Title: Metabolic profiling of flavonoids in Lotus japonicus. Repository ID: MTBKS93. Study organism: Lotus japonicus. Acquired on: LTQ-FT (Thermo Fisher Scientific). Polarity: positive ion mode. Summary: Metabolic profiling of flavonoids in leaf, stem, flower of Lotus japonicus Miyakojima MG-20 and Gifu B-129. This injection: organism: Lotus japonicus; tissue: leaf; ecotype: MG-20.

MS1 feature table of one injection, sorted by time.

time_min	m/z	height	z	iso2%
49.14	538.192	4.7e4	1	-
49.14	1101.655	2.4e4	-	-
49.14	540.615	4.5e4	-	-
49.15	376.038	7.2e4	-	-
49.15	266.232	3.4e4	-	-
49.15	521.165	2.8e4	-	-
49.16	578.311	2.5e4	-	-
49.18	249.206	4.1e4	-	-
49.18	986.407	1.7e4	1	-
49.18	304.641	1.6e4	-	-
49.22	543.146	2.3e4	-	-
49.23	380.032	2.3e4	-	-
49.29	271.188	2.9e4	-	-
49.30	810.396	7.2e4	-	-
49.31	304.640	1.5e4	-	-
49.32	973.499	3.3e4	1	-
49.32	562.843	1.8e4	-	-
49.35	633.292	5.8e4	1	-
49.35	550.848	2.1e4	-	-
49.35	374.565	1.4e4	3	-
49.37	235.180	1.4e4	-	-
49.38	610.270	7.1e4	-	-
49.39	378.035	6.8e4	-	-
49.39	551.853	1.4e4	-	-
49.39	379.037	5.2e4	-	-
49.42	540.947	1.7e4	-	-
49.45	380.032	2.2e4	-	-
49.45	550.848	2.1e4	-	-
49.46	405.208	1.3e4	-	-
49.48	1045.521	1.8e4	1	-
49.50	376.038	7.0e4	-	-
49.50	266.232	3.1e4	-	-
49.51	810.393	1.4e4	-	-
49.53	304.640	1.4e4	-	-
49.54	235.180	1.8e4	-	-
49.55	1110.663	1.3e4	-	-
49.57	380.032	2.2e4	-	-
49.57	562.841	1.8e4	-	-
49.59	378.035	6.1e4	-	-
49.60	811.919	3.2e4	-	-
